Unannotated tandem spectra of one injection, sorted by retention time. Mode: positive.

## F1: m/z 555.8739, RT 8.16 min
mz,intensity
89.061,100

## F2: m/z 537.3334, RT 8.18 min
mz,intensity
178.097,2
282.284,2
479.350,2
497.283,3
534.356,3
537.336,100

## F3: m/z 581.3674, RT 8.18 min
mz,intensity
301.217,5
581.369,100

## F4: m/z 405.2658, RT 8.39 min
mz,intensity
142.063,2
321.211,6
339.225,11
357.233,3
360.326,12
361.325,4
403.246,2
405.265,100

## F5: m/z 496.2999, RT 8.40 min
mz,intensity
140.071,11
441.221,8
493.318,100
494.321,45
496.296,61

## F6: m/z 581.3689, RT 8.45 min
mz,intensity
580.351,2
580.865,4
581.371,100

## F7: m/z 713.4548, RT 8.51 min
mz,intensity
282.279,3
341.056,7
397.273,7
711.431,15
711.933,17
713.450,100

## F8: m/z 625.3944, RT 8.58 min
mz,intensity
289.947,1
331.956,1
351.961,1
393.975,3
413.981,2
415.977,2
455.992,2
475.999,3
477.993,4
478.995,1
540.010,12
541.015,2
558.022,4
559.025,1
622.033,100
623.037,25
625.397,6

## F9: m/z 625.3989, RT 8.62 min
mz,intensity
289.948,1
331.959,2
351.964,1
393.972,2
413.981,1
415.979,2
455.991,3
475.997,2
477.993,5
540.010,12
541.012,3
558.021,4
559.026,1
622.033,100
623.036,25
625.399,7

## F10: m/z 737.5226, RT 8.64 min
mz,intensity
163.151,2
199.153,2
233.192,2
277.216,2
309.262,5
337.255,2
354.283,2
355.266,8
356.273,2
464.285,2
480.279,6
481.282,2
733.976,2
734.438,2
734.490,2
734.960,3
735.441,2
735.991,2
737.524,100

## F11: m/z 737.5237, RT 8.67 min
mz,intensity
133.089,9
177.114,6
203.181,3
309.260,7
337.263,5
355.266,13
356.272,6
480.286,13
734.460,6
734.959,7
737.526,100

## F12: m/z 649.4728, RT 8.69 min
mz,intensity
89.062,1
254.215,3
262.257,2
299.251,1
495.262,1
546.833,2
645.921,1
646.407,12
646.904,12
647.411,4
647.913,2
649.470,100

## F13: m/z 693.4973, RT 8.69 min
mz,intensity
233.195,3
277.224,3
689.946,3
690.939,9
693.498,100

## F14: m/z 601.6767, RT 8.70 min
mz,intensity
133.088,88
155.070,27
184.890,52
277.219,32
359.212,34
451.248,28
500.296,45
599.382,56
599.907,41
601.684,100

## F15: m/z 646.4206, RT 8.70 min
mz,intensity
89.064,37
133.086,56
177.114,44
233.194,81
254.215,63
277.218,100
403.235,74
515.357,78
546.836,100
547.337,35
643.918,60

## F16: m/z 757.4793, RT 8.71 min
mz,intensity
133.092,5
148.007,15
233.202,5
277.219,7
321.251,5
355.271,9
464.275,9
486.271,5
502.263,37
503.267,10
726.453,4
755.465,67
755.966,44
757.481,100

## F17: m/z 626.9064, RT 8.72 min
mz,intensity
254.214,5
255.222,2
291.946,1
415.989,1
478.017,2
524.832,7
525.330,8
525.836,2
541.013,2
542.012,4
559.010,2
560.035,2
622.960,1
623.041,10
623.395,4
623.903,6
624.040,34
624.398,13
624.895,8
625.039,4
625.399,100
626.903,77

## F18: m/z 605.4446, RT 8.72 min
mz,intensity
122.070,1
163.116,2
184.075,2
233.192,2
254.216,3
298.244,4
502.819,2
503.317,2
601.881,2
602.379,9
602.883,9
603.366,3
605.446,100

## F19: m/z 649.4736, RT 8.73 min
mz,intensity
177.115,4
233.199,3
357.283,3
546.840,4
547.348,3
550.530,3
646.404,15
646.911,10
647.406,8
649.472,100

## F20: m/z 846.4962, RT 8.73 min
mz,intensity
87.047,2
121.066,2
133.089,2
147.087,2
149.099,2
177.114,2
207.101,2
233.195,7
277.219,4
666.643,2
684.639,2
713.442,2
714.456,2
757.480,3
801.509,3
802.521,3
814.492,3
815.002,3
843.552,2
844.020,5
844.510,5
846.495,100

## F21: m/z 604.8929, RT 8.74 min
mz,intensity
89.063,2
121.069,1
140.911,1
165.095,2
184.081,3
233.196,3
254.217,7
298.249,3
299.246,2
502.814,9
503.314,5
601.382,2
601.902,1
602.380,8
602.880,11
603.388,4
604.892,100

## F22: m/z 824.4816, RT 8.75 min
mz,intensity
89.062,2
121.068,2
131.074,1
133.091,3
147.085,2
177.116,2
233.193,8
277.222,6
278.226,1
407.211,1
669.435,2
713.458,2
757.486,2
792.496,1
792.991,2
801.510,4
802.516,1
821.562,11
822.015,6
822.503,4
822.561,5
824.483,100

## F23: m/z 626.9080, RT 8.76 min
mz,intensity
184.891,2
395.977,3
477.998,3
479.002,2
524.825,4
525.331,2
541.016,3
541.982,2
542.022,4
623.041,13
623.411,4
623.886,4
624.041,33
624.392,11
624.892,9
625.047,4
625.332,4
625.401,100
626.906,40

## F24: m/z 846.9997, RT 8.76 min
mz,intensity
89.060,5
184.076,4
233.193,6
277.221,5
407.206,5
582.387,4
666.646,4
684.661,6
713.460,4
802.467,6
802.984,5
803.468,5
803.966,6
844.503,4
846.998,100

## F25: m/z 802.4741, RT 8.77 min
mz,intensity
121.066,2
147.083,2
165.092,1
177.117,1
233.195,5
277.222,6
407.210,1
451.239,1
495.257,1
502.271,1
669.435,1
670.431,2
713.456,2
714.456,1
757.482,3
758.480,1
770.482,2
770.973,2
771.476,1
799.992,4
800.493,4
802.471,100

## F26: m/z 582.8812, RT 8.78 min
mz,intensity
121.068,1
199.096,1
233.194,1
254.217,2
255.223,2
277.221,1
298.243,3
480.805,8
481.302,8
481.804,3
558.019,1
579.387,1
579.874,2
580.370,9
580.867,8
581.374,64
582.880,100

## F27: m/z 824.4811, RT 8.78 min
mz,intensity
121.066,3
133.088,4
165.095,3
177.118,4
233.194,7
277.222,4
566.557,5
757.485,4
780.457,6
780.953,7
781.459,4
781.958,3
792.480,3
792.988,4
793.502,2
801.509,6
802.519,2
821.566,21
822.008,5
822.516,6
822.569,9
824.483,100

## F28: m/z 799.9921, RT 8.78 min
mz,intensity
89.062,18
121.068,16
133.089,31
147.082,17
149.102,11
165.093,36
177.120,13
233.194,100
234.198,14
277.223,50
278.223,11
407.213,14
538.522,10
626.410,11
669.424,12
713.461,29
714.448,12
757.475,33
758.480,18
770.470,22
770.982,29
799.989,54

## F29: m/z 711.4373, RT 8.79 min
mz,intensity
87.047,4
133.090,3
233.194,5
277.222,5
304.200,2
333.203,2
355.219,2
451.236,3
495.263,2
561.351,2
681.430,6
691.465,2
708.504,2
708.971,5
709.488,2
711.438,100

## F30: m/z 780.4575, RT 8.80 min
mz,intensity
89.062,1
133.090,1
147.084,2
148.008,1
165.094,2
233.194,7
277.223,6
407.211,1
502.265,3
625.406,1
669.431,2
713.453,4
714.452,1
748.465,2
748.972,3
757.483,4
758.492,2
777.541,6
777.982,4
778.482,4
778.540,4
780.458,100

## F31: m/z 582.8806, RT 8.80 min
mz,intensity
87.045,1
89.062,1
163.116,1
233.194,3
254.217,5
298.244,2
480.804,8
481.305,4
481.808,2
558.034,2
580.366,7
580.866,5
581.376,90
582.879,100

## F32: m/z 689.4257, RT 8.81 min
mz,intensity
87.046,2
121.068,1
133.091,1
165.097,2
233.195,3
257.104,2
277.221,4
289.177,2
311.190,2
333.206,2
333.703,1
377.231,1
407.205,1
451.242,1
634.166,1
659.406,3
659.912,2
686.400,3
686.457,1
686.955,4
687.453,2
689.427,100

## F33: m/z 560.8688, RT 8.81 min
mz,intensity
121.068,2
233.194,2
254.215,2
277.224,1
298.244,3
458.793,7
459.291,5
558.307,1
558.353,3
558.854,4
559.355,3
560.867,100

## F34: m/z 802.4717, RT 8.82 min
mz,intensity
133.091,3
147.086,2
162.911,4
175.137,2
233.195,10
277.225,5
407.205,2
495.258,2
622.625,2
713.449,3
757.482,5
758.446,24
758.946,31
759.448,13
759.946,5
760.453,2
770.476,2
770.976,4
795.870,2
799.984,5
800.481,6
802.472,100

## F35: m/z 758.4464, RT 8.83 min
mz,intensity
89.063,1
121.067,2
133.090,2
147.084,2
165.095,2
233.194,6
277.221,4
355.270,1
407.212,1
451.236,1
502.266,1
625.399,2
669.423,2
670.437,1
713.454,4
714.460,2
726.462,2
726.960,2
727.464,1
755.968,3
756.470,3
758.445,100

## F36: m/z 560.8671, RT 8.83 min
mz,intensity
233.198,2
254.215,3
277.223,2
298.243,2
458.793,7
459.290,5
558.358,4
558.857,4
559.136,2
559.355,2
560.868,100

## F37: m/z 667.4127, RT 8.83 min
mz,intensity
89.066,1
121.067,2
133.089,3
165.094,1
233.195,5
259.216,1
277.224,3
289.168,1
303.240,1
311.189,1
333.201,1
333.702,2
355.220,1
363.180,1
397.281,1
407.208,2
611.362,1
637.905,2
664.547,1
664.948,2
665.442,1
667.415,100

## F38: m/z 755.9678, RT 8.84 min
mz,intensity
89.063,16
121.069,46
133.090,26
147.083,31
149.100,15
165.095,29
233.195,95
234.199,19
277.221,100
407.211,26
451.241,17
486.277,18
502.264,23
625.405,14
669.429,33
713.459,68
714.457,36
726.446,31
726.951,38
752.545,15
753.546,14
755.970,30

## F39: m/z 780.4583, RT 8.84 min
mz,intensity
89.065,4
121.069,3
133.088,5
233.196,6
277.222,7
464.291,3
480.288,3
486.271,5
502.270,17
713.465,4
736.436,14
736.933,22
737.437,10
737.930,4
748.462,5
748.960,3
757.483,6
758.488,3
777.536,10
777.979,5
778.524,4
780.460,100

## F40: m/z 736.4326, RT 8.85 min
mz,intensity
89.062,1
121.068,2
133.089,2
147.084,1
165.094,2
233.196,6
277.222,4
363.187,1
407.212,1
451.243,1
581.373,1
625.405,2
669.428,3
670.434,1
704.440,3
704.939,1
705.454,1
713.455,4
714.458,2
733.956,3
734.458,2
736.433,100

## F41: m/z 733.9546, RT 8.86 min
mz,intensity
89.063,21
121.067,26
133.090,35
147.085,37
165.097,15
233.195,100
234.198,18
277.222,85
355.274,18
407.209,17
451.237,15
480.289,16
581.381,15
625.402,23
669.432,41
670.438,15
704.447,37
704.947,21
705.445,16
713.459,60
714.459,41
733.956,41

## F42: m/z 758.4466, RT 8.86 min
mz,intensity
87.047,2
165.096,1
233.195,4
277.225,6
309.265,2
337.259,2
355.270,6
464.290,2
480.290,4
486.266,2
502.269,4
669.436,2
670.437,2
713.461,5
714.422,6
714.926,8
715.426,4
715.924,2
726.466,3
755.972,2
756.477,3
758.446,100

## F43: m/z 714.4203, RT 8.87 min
mz,intensity
121.068,1
133.090,1
147.084,1
149.100,1
165.095,2
233.196,4
234.199,1
277.222,3
278.223,1
407.213,1
451.239,1
537.347,1
581.378,1
625.402,2
626.404,1
669.432,4
670.435,1
682.433,2
682.941,1
711.939,2
712.438,2
714.420,100

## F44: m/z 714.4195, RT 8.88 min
mz,intensity
121.068,2
133.090,1
147.084,1
165.095,1
233.196,6
234.201,1
277.222,3
407.212,1
451.241,1
495.264,1
537.350,1
581.376,2
625.407,2
626.406,1
669.430,5
670.437,2
682.430,2
682.932,1
695.446,1
711.939,2
712.442,2
714.421,100

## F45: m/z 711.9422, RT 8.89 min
mz,intensity
87.047,11
121.068,28
133.090,23
147.084,30
149.101,12
165.095,36
233.195,100
234.197,14
277.222,61
278.225,18
407.212,20
451.234,18
581.378,19
625.405,38
626.406,16
669.433,64
670.434,23
671.442,11
682.437,27
682.938,24
695.444,16
711.942,19

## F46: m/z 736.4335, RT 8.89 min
mz,intensity
87.048,2
133.089,3
147.084,2
165.096,2
233.195,7
277.223,5
278.226,2
355.271,3
363.181,2
625.405,2
669.427,3
670.430,2
692.406,4
692.897,4
693.411,2
704.447,3
704.947,2
713.458,4
714.456,2
733.506,3
734.455,2
736.433,100

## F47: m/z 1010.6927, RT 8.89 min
mz,intensity
254.218,3
255.220,2
298.243,1
299.243,1
807.544,1
989.710,2
990.711,1
1010.693,100

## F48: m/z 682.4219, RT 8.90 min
mz,intensity
89.062,1
121.070,4
131.074,1
133.091,1
147.085,2
149.098,1
165.095,2
175.103,1
233.195,8
277.219,7
282.188,2
363.184,1
407.212,4
451.240,2
495.262,1
625.404,2
645.404,2
664.632,2
669.441,4
670.432,1
680.446,2
682.421,100

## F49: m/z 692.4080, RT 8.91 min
mz,intensity
121.068,2
147.085,1
149.099,1
165.095,2
233.196,6
234.199,2
277.222,4
278.224,1
407.212,1
451.241,1
537.350,1
581.378,2
625.405,3
626.404,1
651.416,1
660.421,2
660.927,1
669.433,5
670.435,2
689.931,2
690.434,1
692.407,100

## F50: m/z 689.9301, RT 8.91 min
mz,intensity
89.064,13
121.068,30
133.089,21
147.085,24
165.096,18
233.196,100
234.200,23
277.222,81
278.226,15
355.272,11
407.214,19
493.326,12
537.354,14
581.373,24
625.406,48
626.410,18
651.417,12
660.418,29
660.917,19
669.433,92
670.436,33
689.926,22

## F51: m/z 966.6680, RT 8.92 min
mz,intensity
254.218,3
255.221,1
298.248,1
299.248,1
945.687,1
946.694,1
966.667,100

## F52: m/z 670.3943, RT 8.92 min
mz,intensity
89.063,1
121.070,2
147.084,1
165.096,1
233.196,5
277.223,3
278.225,1
407.214,1
449.294,1
451.242,1
493.322,1
495.262,1
537.351,2
581.378,2
625.403,3
626.410,1
638.411,2
638.919,1
667.421,1
667.920,1
668.417,1
670.394,100

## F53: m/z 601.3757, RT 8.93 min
mz,intensity
89.064,2
121.066,2
149.101,1
165.096,2
184.892,1
233.196,3
234.198,1
277.223,3
333.708,1
465.224,1
571.361,1
598.416,1
601.376,100

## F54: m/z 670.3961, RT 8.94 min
mz,intensity
121.069,1
147.084,1
165.096,1
233.197,4
234.201,1
271.158,1
277.224,3
278.229,1
363.185,1
407.214,1
451.240,1
493.327,1
537.351,2
581.378,2
582.385,1
607.393,1
625.405,5
626.410,1
638.409,2
638.915,1
667.913,1
670.396,100

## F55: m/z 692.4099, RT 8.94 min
mz,intensity
121.070,1
133.091,2
147.086,2
165.095,1
177.131,1
233.196,7
234.198,1
277.225,4
355.273,2
537.358,1
581.387,2
625.407,2
648.384,1
648.885,1
660.425,3
660.923,2
661.425,1
669.438,5
670.431,1
689.929,1
690.429,1
692.409,100

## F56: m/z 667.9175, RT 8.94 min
mz,intensity
89.062,12
121.070,36
133.091,22
147.083,17
165.097,15
177.131,12
233.197,100
234.199,21
277.223,69
278.226,17
407.217,22
451.239,16
493.329,19
537.355,20
563.365,14
581.381,37
582.381,14
607.394,13
625.405,69
626.410,25
638.408,29
638.908,21

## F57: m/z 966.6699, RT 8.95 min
mz,intensity
254.216,3
255.219,1
277.220,1
298.245,1
670.899,1
762.517,1
945.685,2
946.699,1
962.656,1
963.644,1
966.670,100

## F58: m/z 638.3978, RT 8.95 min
mz,intensity
119.088,1
121.069,4
131.078,1
147.084,1
149.099,1
165.094,1
233.196,4
234.199,1
277.225,3
363.190,1
364.200,1
407.213,3
451.237,3
452.245,1
581.378,1
582.332,1
601.374,1
625.409,5
635.426,1
635.918,1
636.167,1
638.395,100

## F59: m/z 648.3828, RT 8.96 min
mz,intensity
121.068,2
133.090,1
147.085,1
165.096,1
233.196,5
234.198,1
277.223,3
278.226,1
363.184,1
407.215,2
449.296,1
493.324,1
537.353,2
563.368,1
581.379,3
582.382,1
607.394,1
616.401,2
625.404,5
626.406,2
627.413,1
648.382,100

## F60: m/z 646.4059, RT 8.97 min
mz,intensity
89.064,18
121.068,36
133.089,18
147.084,32
165.097,18
233.197,88
234.198,13
277.224,64
363.186,14
407.215,21
449.301,18
451.241,18
493.327,24
537.351,31
581.377,59
582.388,17
607.399,13
616.397,42
616.893,20
625.405,100
626.407,36
646.404,13

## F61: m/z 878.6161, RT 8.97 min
mz,intensity
254.219,3
255.223,1
298.245,1
857.637,1
858.639,1
878.615,100

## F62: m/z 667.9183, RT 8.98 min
mz,intensity
121.067,57
133.091,49
135.084,24
147.084,33
165.095,35
233.195,80
234.203,36
277.222,96
407.220,22
451.242,36
537.347,54
581.379,41
582.382,26
614.336,19
625.405,100
626.368,31
626.411,40
626.864,22
627.364,18
638.406,43
638.902,43
667.921,31

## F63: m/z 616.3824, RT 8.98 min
mz,intensity
121.069,4
133.091,1
147.085,2
165.097,2
233.195,5
245.942,1
277.222,4
311.959,1
321.253,1
331.956,1
352.955,1
363.186,1
393.980,3
407.210,2
456.000,3
457.986,1
476.002,3
478.004,6
540.018,11
558.034,4
581.381,2
616.383,100

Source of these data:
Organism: Homo sapiens
Mass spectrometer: maXis
Preparation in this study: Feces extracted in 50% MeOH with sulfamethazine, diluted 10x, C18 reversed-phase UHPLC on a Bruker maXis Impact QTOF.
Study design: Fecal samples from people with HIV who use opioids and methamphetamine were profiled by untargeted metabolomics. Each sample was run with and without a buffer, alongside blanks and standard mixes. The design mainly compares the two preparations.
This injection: extract: 50% methanol; treatment: with buffer; material: feces; method: C18 RP-UHPLC, Bruker maXis Impact; clinical group: HIV infection with opioid and methamphetamine addiction
Dataset: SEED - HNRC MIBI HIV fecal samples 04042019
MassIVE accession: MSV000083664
